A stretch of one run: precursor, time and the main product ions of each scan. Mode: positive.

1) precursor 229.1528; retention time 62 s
large, over 50% | 116.068
medium, 10 to 50% | 105.069; 107.083; 109.062; 117.072; 119.083; 147.078; 148.089
small, up to 10% | 95.079; 100.042; 135.079; 138.088; 165.051; 190.974

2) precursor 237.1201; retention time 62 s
large, over 50% | 120.079; 172.038; 200.031
medium, 10 to 50% | 107.048; 116.046; 144.042; 145.050; 173.039; 201.037
small, up to 10% | 117.069; 134.058; 146.058; 159.113; 176.034

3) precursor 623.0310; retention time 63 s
large, over 50% | 540.004; 623.030
medium, 10 to 50% | 331.953; 393.968; 413.975; 415.971; 455.985; 475.990; 477.987; 541.006; 558.015
small, up to 10% | 289.941; 351.958; 457.982

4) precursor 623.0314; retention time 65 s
large, over 50% | 540.005; 623.032
medium, 10 to 50% | 331.950; 393.969; 413.975; 415.971; 455.987; 475.992; 477.988; 541.009; 558.016
small, up to 10% | 289.941; 351.958; 457.979

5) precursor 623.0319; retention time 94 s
large, over 50% | 540.005; 623.031
medium, 10 to 50% | 331.952; 393.968; 413.976; 415.971; 455.985; 475.992; 477.987; 541.007; 558.015
small, up to 10% | 289.941; 351.958; 457.981

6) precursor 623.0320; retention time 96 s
large, over 50% | 540.007; 623.033
medium, 10 to 50% | 331.954; 393.970; 413.977; 415.972; 455.988; 475.994; 477.990; 541.008; 558.018
small, up to 10% | 289.942; 351.959; 457.985

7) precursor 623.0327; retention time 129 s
large, over 50% | 540.005; 623.031
medium, 10 to 50% | 331.953; 393.968; 413.975; 415.971; 455.986; 475.993; 477.988; 541.006; 558.016
small, up to 10% | 289.941; 351.959; 457.981

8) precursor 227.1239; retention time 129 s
large, over 50% | 227.124
medium, 10 to 50% | 95.085; 105.065; 107.087; 181.089; 225.106
small, up to 10% | 106.075; 119.083; 135.079; 169.075; 186.155; 193.128; 201.139; 207.108

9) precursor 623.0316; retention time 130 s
large, over 50% | 540.006; 623.032
medium, 10 to 50% | 331.953; 393.970; 413.976; 415.971; 455.987; 475.994; 477.988; 541.009; 558.016
small, up to 10% | 289.941; 351.960; 457.985

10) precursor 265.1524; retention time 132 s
large, over 50% | 120.078
medium, 10 to 50% | 116.066
small, up to 10% | 103.055; 107.072; 117.072; 121.084; 122.088; 125.056; 133.098; 141.049; 163.068; 175.056; 191.055; 217.048

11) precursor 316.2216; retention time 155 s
large, over 50% | 185.163
medium, 10 to 50% | 135.076; 145.099; 147.075; 153.055; 159.114; 173.125; 193.043; 201.124; 203.077; 203.137; 212.091; 213.120; 213.157

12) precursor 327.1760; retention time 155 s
large, over 50% | 327.176
medium, 10 to 50% | 136.073; 325.159
small, up to 10% | 95.081; 107.083; 169.130; 187.113; 189.086; 191.078; 223.124; 281.138; 285.277; 307.152; 325.131

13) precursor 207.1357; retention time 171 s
large, over 50% | 120.077
medium, 10 to 50% | 95.084; 103.052; 105.066; 107.084; 119.083; 147.115; 149.093
small, up to 10% | 121.061; 121.082; 123.078; 133.100; 147.077; 151.111

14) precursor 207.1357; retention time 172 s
large, over 50% | 120.078
medium, 10 to 50% | 95.083; 103.052; 119.082; 123.077
small, up to 10% | 105.067; 107.084; 121.081; 121.098; 131.085; 133.098; 149.094

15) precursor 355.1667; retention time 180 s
large, over 50% | 178.047; 196.058
medium, 10 to 50% | 134.058; 150.052; 153.041; 160.038; 353.157; 353.192; 355.168
small, up to 10% | 105.066; 106.064; 132.044; 137.094; 197.061

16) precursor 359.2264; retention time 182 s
large, over 50% | 141.098; 186.121; 201.122
medium, 10 to 50% | 127.084; 138.090; 146.117; 152.067; 166.086; 169.094; 183.111; 189.087; 226.107; 243.135; 357.188

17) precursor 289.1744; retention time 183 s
large, over 50% | 168.137; 196.130
medium, 10 to 50% | 95.048; 97.099; 105.067; 107.084; 109.100; 119.082; 121.098; 125.093; 133.100; 210.148; 254.043; 289.174

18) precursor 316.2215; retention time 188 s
large, over 50% | 143.115; 146.115
medium, 10 to 50% | 121.100; 133.096; 144.118; 147.121; 158.114; 159.090; 159.115; 171.114; 175.111; 181.085; 217.156
small, up to 10% | 167.106

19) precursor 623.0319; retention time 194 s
large, over 50% | 540.005; 623.032
medium, 10 to 50% | 331.952; 393.969; 413.976; 415.970; 455.988; 475.992; 477.988; 541.009; 558.017
small, up to 10% | 289.942; 351.958; 457.981

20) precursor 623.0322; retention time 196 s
large, over 50% | 540.005; 623.031
medium, 10 to 50% | 290.064; 331.953; 393.968; 413.977; 415.970; 455.987; 475.992; 477.989; 541.009; 558.017
small, up to 10% | 351.959; 457.983

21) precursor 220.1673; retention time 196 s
large, over 50% | 176.141; 220.167
medium, 10 to 50% | 118.062; 146.093; 162.089; 176.103; 190.121
small, up to 10% | 132.080; 163.093; 177.111; 177.143

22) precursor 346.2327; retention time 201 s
large, over 50% | 136.059; 173.126
medium, 10 to 50% | 128.103; 137.057; 146.115; 174.132; 177.089; 233.145
small, up to 10% | 151.074; 163.072; 178.092; 195.101; 201.121; 330.192

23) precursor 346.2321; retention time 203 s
large, over 50% | 136.059
medium, 10 to 50% | 173.124; 330.193
small, up to 10% | 107.079; 137.057; 145.097; 151.072; 177.088; 181.122; 245.154

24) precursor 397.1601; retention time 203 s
large, over 50% | 222.110
medium, 10 to 50% | 166.047; 180.063
small, up to 10% | 190.083; 208.093; 223.114; 395.201

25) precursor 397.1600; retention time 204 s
large, over 50% | 222.110
medium, 10 to 50% | 166.047; 180.062; 223.115
small, up to 10% | 395.174; 395.204

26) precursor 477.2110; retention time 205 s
large, over 50% | 137.057
medium, 10 to 50% | 151.073; 163.072; 175.073; 177.089; 189.088; 195.100; 227.104; 255.101; 285.110; 287.126; 311.128; 313.142; 367.151

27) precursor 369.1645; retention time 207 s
large, over 50% | 222.110
medium, 10 to 50% | 166.047; 180.062; 223.111; 367.175; 367.205
small, up to 10% | 125.092; 137.045; 147.113; 149.094; 161.132; 165.092; 204.101; 349.198

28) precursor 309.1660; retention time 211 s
large, over 50% | 309.166
medium, 10 to 50% | 95.049; 95.082; 105.066; 107.083; 109.062; 121.099; 125.091; 145.098; 153.087; 157.102; 159.112; 231.136; 247.127

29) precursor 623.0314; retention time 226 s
large, over 50% | 540.006; 623.032
medium, 10 to 50% | 331.953; 393.970; 413.976; 415.971; 455.985; 475.993; 477.988; 541.009; 558.016
small, up to 10% | 289.942; 351.958; 457.982

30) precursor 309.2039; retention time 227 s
large, over 50% | 309.201
medium, 10 to 50% | 95.081; 105.066; 131.083; 133.099; 135.113; 149.095; 159.115; 161.092; 165.088; 291.193; 293.162
small, up to 10% | 145.100; 163.107

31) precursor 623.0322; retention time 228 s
large, over 50% | 540.005; 623.031
medium, 10 to 50% | 331.954; 393.970; 413.975; 415.971; 455.987; 475.994; 477.989; 541.007; 558.017
small, up to 10% | 289.943; 351.960; 457.982

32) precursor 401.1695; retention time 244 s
large, over 50% | 256.095
medium, 10 to 50% | 238.084; 257.099
small, up to 10% | 212.103

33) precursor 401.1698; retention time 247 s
large, over 50% | 208.094
medium, 10 to 50% | 190.084; 209.098

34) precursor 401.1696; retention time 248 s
large, over 50% | 208.094
medium, 10 to 50% | 190.084; 209.098

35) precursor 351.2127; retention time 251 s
large, over 50% | 351.210
medium, 10 to 50% | 108.083; 109.097; 145.096; 173.129; 222.112; 349.162; 349.200
small, up to 10% | 109.059; 165.125; 203.106; 218.112; 224.150; 275.201

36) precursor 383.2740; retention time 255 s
large, over 50% | 383.276
medium, 10 to 50% | 111.077; 136.075; 161.127; 189.161; 213.165; 222.108; 265.117; 381.224; 381.260
small, up to 10% | 169.095; 180.108; 226.180; 279.197

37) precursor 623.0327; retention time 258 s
large, over 50% | 540.005; 623.032
medium, 10 to 50% | 331.951; 393.971; 413.976; 415.972; 455.986; 475.993; 477.988; 541.010; 558.016
small, up to 10% | 289.942; 351.958; 457.982

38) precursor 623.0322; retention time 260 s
large, over 50% | 540.005; 623.031
medium, 10 to 50% | 331.952; 393.968; 413.975; 415.972; 455.986; 475.994; 477.988; 541.008; 558.016
small, up to 10% | 289.941; 351.958; 457.982

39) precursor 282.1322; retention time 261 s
large, over 50% | 166.049; 222.110
medium, 10 to 50% | 131.084; 133.099; 136.071; 180.063; 223.120
small, up to 10% | 121.028; 147.078; 153.042; 164.035; 167.051; 219.022; 282.134

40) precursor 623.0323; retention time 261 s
large, over 50% | 540.006; 623.032
medium, 10 to 50% | 331.952; 393.968; 413.976; 415.971; 455.988; 475.992; 477.988; 541.008; 558.016
small, up to 10% | 289.942; 351.960; 457.982

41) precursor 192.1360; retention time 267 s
large, over 50% | 119.047
medium, 10 to 50% | 109.062; 120.050; 192.134

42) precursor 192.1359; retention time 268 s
large, over 50% | 119.047
medium, 10 to 50% | 109.063; 120.048; 192.136
small, up to 10% | 135.040; 162.051

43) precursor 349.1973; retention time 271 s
large, over 50% | 349.197
small, up to 10% | 105.070; 109.098; 119.087; 131.086; 148.111; 149.133; 155.084; 171.119; 173.129; 177.089; 180.099; 183.120; 213.161

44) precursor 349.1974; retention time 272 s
large, over 50% | 349.196
medium, 10 to 50% | 107.085; 143.080; 145.098; 147.081; 347.181
small, up to 10% | 95.082; 117.070; 119.085; 159.114; 195.105; 217.157; 251.175; 331.066

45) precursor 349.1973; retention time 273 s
large, over 50% | 349.197
medium, 10 to 50% | 119.084; 131.082; 137.055; 141.088; 145.097; 161.092; 161.133; 199.147; 215.177; 239.126
small, up to 10% | 178.122; 197.130; 211.150

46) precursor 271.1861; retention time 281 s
large, over 50% | 271.185
medium, 10 to 50% | 109.099; 123.112; 159.117; 224.063; 225.172
small, up to 10% | 135.087; 145.097; 157.102; 158.109; 165.054; 180.982; 187.108; 197.125

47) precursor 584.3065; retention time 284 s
large, over 50% | 288.180
medium, 10 to 50% | 270.171; 289.183
small, up to 10% | 160.059; 584.305

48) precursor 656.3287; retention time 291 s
large, over 50% | 288.180
medium, 10 to 50% | 160.060; 270.169; 289.182; 656.330
small, up to 10% | 178.068; 271.173; 456.222

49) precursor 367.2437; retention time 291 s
large, over 50% | 367.242
medium, 10 to 50% | 145.099; 161.129
small, up to 10% | 109.064; 126.093; 133.097; 135.112; 149.128; 159.119; 176.108; 180.149; 207.127; 217.074; 365.227

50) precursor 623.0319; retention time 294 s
large, over 50% | 540.006; 623.031
medium, 10 to 50% | 393.970; 413.976; 415.970; 455.985; 475.993; 477.988; 541.008; 558.015
small, up to 10% | 289.941; 331.952; 351.959; 457.981

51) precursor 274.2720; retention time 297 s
large, over 50% | 274.272
medium, 10 to 50% | 256.263
small, up to 10% | 102.091; 106.082; 106.104; 107.090; 133.101; 134.103; 139.006; 147.115; 212.235; 215.113; 230.247; 257.266

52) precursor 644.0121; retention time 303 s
large, over 50% | 333.199
medium, 10 to 50% | 329.170; 331.185; 334.204; 335.215
small, up to 10% | 119.081; 139.106; 233.116; 233.150; 277.188; 332.178; 343.217; 383.233; 644.012

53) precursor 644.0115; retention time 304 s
large, over 50% | 333.201
medium, 10 to 50% | 331.189; 334.202; 335.215
small, up to 10% | 185.128; 351.213

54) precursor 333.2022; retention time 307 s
large, over 50% | 333.201
medium, 10 to 50% | 105.068; 107.081; 131.084; 133.096; 159.081; 194.108; 195.110; 197.130; 209.131; 238.172; 301.175; 331.189; 331.269

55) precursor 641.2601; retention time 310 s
large, over 50% | 329.168; 333.203; 641.266
medium, 10 to 50% | 330.175; 334.201; 509.224; 581.234; 582.244; 583.251
small, up to 10% | 109.102; 331.188; 335.217; 536.240; 568.231

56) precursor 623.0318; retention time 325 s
large, over 50% | 540.006; 623.032
medium, 10 to 50% | 331.953; 393.970; 413.977; 415.971; 455.987; 475.993; 477.990; 541.011; 558.016
small, up to 10% | 289.941; 351.960; 457.984

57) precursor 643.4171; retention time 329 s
large, over 50% | 331.186
medium, 10 to 50% | 332.190; 333.201; 335.217
small, up to 10% | 334.206; 641.254

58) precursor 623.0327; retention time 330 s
large, over 50% | 540.005; 623.032
medium, 10 to 50% | 331.952; 393.969; 413.976; 415.973; 455.986; 475.993; 477.988; 541.008; 558.017
small, up to 10% | 289.940; 351.958; 457.986

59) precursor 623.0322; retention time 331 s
large, over 50% | 540.005; 623.031
medium, 10 to 50% | 331.952; 393.970; 413.977; 415.971; 455.986; 475.994; 477.990; 541.010; 558.016
small, up to 10% | 269.936; 351.960; 457.984

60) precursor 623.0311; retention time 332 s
large, over 50% | 540.005; 623.032
medium, 10 to 50% | 331.952; 393.970; 413.977; 415.972; 455.986; 475.992; 477.989; 541.006; 558.016
small, up to 10% | 318.299; 351.958; 457.983

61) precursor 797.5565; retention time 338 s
large, over 50% | 109.098; 113.093; 137.094; 191.177; 199.146; 407.330
medium, 10 to 50% | 155.104; 173.117; 203.178; 245.153; 408.334; 425.342; 435.327; 453.333

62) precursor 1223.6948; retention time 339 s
large, over 50% | 173.115; 407.329; 453.334
medium, 10 to 50% | 113.094; 155.104; 191.177; 265.090; 295.100; 327.214; 389.317; 408.331; 425.339; 435.324; 607.433

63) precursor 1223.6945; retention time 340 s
large, over 50% | 173.115; 327.216; 407.329; 425.340; 453.335
medium, 10 to 50% | 155.104; 191.177; 265.090; 295.100; 389.319; 408.333; 435.324; 607.435; 779.546

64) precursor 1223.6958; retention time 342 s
large, over 50% | 137.093; 155.105; 173.116; 191.177; 295.101; 407.331; 425.342; 435.326; 453.335
medium, 10 to 50% | 113.093; 199.146; 245.151; 389.319; 408.335

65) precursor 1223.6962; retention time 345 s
large, over 50% | 137.093; 155.103; 173.114; 191.177; 295.100; 389.319; 407.329; 425.339; 435.324; 453.335
medium, 10 to 50% | 113.094; 327.214; 408.332; 454.335

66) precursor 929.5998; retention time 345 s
large, over 50% | 113.093; 191.178
medium, 10 to 50% | 109.097; 137.093; 155.104; 173.114; 187.148; 192.182; 203.178; 245.149; 407.328; 425.336; 453.336; 539.376

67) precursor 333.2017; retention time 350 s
large, over 50% | 296.293; 333.201
medium, 10 to 50% | 95.081; 96.085; 266.289; 268.294; 270.285; 278.280; 284.295; 297.291; 314.303; 315.301
small, up to 10% | 135.116; 151.071

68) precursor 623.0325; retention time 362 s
large, over 50% | 540.005; 623.031
medium, 10 to 50% | 331.952; 393.970; 413.976; 415.970; 455.985; 475.995; 477.988; 541.007; 558.015
small, up to 10% | 289.944; 351.958; 457.982

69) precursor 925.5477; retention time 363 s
large, over 50% | 267.157; 313.271
medium, 10 to 50% | 268.158; 314.273; 353.197; 505.387; 506.388; 922.010
small, up to 10% | 193.121; 315.277; 335.185; 523.395; 583.419

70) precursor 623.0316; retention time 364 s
large, over 50% | 540.005; 623.032
medium, 10 to 50% | 393.971; 413.976; 415.971; 455.988; 475.994; 477.989; 541.008; 558.016; 621.417
small, up to 10% | 289.941; 331.953; 351.959

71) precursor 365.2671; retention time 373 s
large, over 50% | 365.265
medium, 10 to 50% | 111.043; 145.096; 347.258; 348.261
small, up to 10% | 137.098; 138.129; 165.084; 184.068; 191.144; 198.143; 207.148; 319.267; 363.242

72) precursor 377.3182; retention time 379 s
large, over 50% | 157.099; 159.113; 377.316
medium, 10 to 50% | 143.087; 149.127; 155.084; 158.099; 183.115; 197.130; 211.147; 237.161; 251.178; 252.185; 253.190

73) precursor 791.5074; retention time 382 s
large, over 50% | 497.286
medium, 10 to 50% | 371.220; 498.288
small, up to 10% | 184.073; 317.207

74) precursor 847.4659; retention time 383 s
large, over 50% | 847.466
medium, 10 to 50% | 184.072; 313.268; 659.360; 845.515
small, up to 10% | 125.093; 185.084; 289.181; 339.296; 371.323; 405.125; 513.341; 591.235; 660.361

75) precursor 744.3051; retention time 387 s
large, over 50% | 460.224; 492.249; 520.246
medium, 10 to 50% | 184.070; 194.999; 461.227; 493.256; 505.221; 521.249; 531.236; 559.233; 591.258; 592.266; 744.300

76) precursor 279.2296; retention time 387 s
large, over 50% | 149.021
medium, 10 to 50% | 109.098; 150.021; 219.055
small, up to 10% | 117.071; 123.114; 167.030; 179.082; 187.086; 191.016; 191.083; 201.009; 231.096; 259.111

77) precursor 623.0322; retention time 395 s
large, over 50% | 540.005; 623.032
medium, 10 to 50% | 331.953; 393.970; 413.975; 415.972; 455.986; 475.993; 477.988; 558.016
small, up to 10% | 289.941; 351.960; 457.982; 541.008

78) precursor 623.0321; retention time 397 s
large, over 50% | 540.005; 623.031
medium, 10 to 50% | 331.951; 393.969; 413.975; 415.971; 455.986; 475.992; 477.989; 541.009; 558.016
small, up to 10% | 289.943; 351.959; 457.982

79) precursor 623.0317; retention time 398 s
large, over 50% | 540.005; 623.030
medium, 10 to 50% | 331.953; 393.970; 413.976; 415.972; 455.987; 475.992; 477.988; 558.015
small, up to 10% | 289.943; 351.959; 457.985; 541.007

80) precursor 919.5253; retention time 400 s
large, over 50% | 919.527
medium, 10 to 50% | 385.340
small, up to 10% | 245.128; 311.308; 386.351; 461.252; 467.315; 471.306; 473.318; 475.296; 481.307; 659.354; 663.293; 917.565

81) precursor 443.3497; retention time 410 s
large, over 50% | 443.346
medium, 10 to 50% | 107.082; 109.100; 119.082; 133.098; 135.116; 149.130; 159.114; 173.095; 175.107; 185.131; 189.124; 191.103; 425.344

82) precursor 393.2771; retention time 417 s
large, over 50% | 105.067; 107.083; 119.082; 131.083; 133.098; 143.083; 145.098; 157.098; 159.114
medium, 10 to 50% | 121.098; 147.114; 169.099; 171.114; 173.129

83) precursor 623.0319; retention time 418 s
large, over 50% | 540.005; 623.032
medium, 10 to 50% | 331.952; 393.969; 413.975; 415.971; 455.985; 475.993; 477.988; 541.008; 558.017; 607.254
small, up to 10% | 351.960; 575.230

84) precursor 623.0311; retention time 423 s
large, over 50% | 540.005; 623.031
medium, 10 to 50% | 393.970; 413.976; 415.971; 455.986; 475.991; 477.988; 541.008; 558.016
small, up to 10% | 289.941; 331.952; 351.960; 457.983

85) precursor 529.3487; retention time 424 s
large, over 50% | 229.119
medium, 10 to 50% | 147.114; 217.116; 230.120; 243.135; 261.145; 271.165; 311.198; 329.206; 343.222; 447.284; 465.293; 497.319; 529.348

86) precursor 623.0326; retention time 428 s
large, over 50% | 540.005; 623.030
medium, 10 to 50% | 393.968; 413.975; 415.971; 455.986; 475.992; 477.988; 558.015
small, up to 10% | 289.942; 331.952; 351.958; 457.982; 541.008

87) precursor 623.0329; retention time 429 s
large, over 50% | 540.006; 623.031
medium, 10 to 50% | 331.953; 351.960; 393.971; 413.977; 415.972; 455.985; 475.993; 477.989; 541.009; 558.017
small, up to 10% | 289.942; 478.987

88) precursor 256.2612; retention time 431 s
large, over 50% | 256.262
medium, 10 to 50% | 102.089
small, up to 10% | 103.092; 116.100; 139.107; 157.093; 159.112; 164.003; 168.091; 174.137; 186.183; 208.209; 239.166; 251.186

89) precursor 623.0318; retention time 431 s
large, over 50% | 540.004; 623.029
medium, 10 to 50% | 331.954; 393.970; 413.978; 415.971; 455.986; 475.993; 477.987; 541.007; 558.015
small, up to 10% | 289.940; 351.960; 457.985

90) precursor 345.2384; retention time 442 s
large, over 50% | 345.237
medium, 10 to 50% | 131.083
small, up to 10% | 97.098; 135.078; 137.131; 147.115; 149.089; 159.083; 185.102; 189.159; 204.097; 204.172; 205.198

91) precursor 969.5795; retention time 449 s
large, over 50% | 969.576
medium, 10 to 50% | 313.269
small, up to 10% | 184.071; 229.136; 277.211; 467.314; 483.297; 484.309; 497.359; 529.349; 609.459; 659.366; 713.327; 967.587

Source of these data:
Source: Atta texana
Mass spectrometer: maXis
Run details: setting: fungus garden layer A; material: fungus garden; extract: dichloromethane-methanol (2:1); method: C18 reversed phase LC, maXis Q-TOF, ESI positive
Project: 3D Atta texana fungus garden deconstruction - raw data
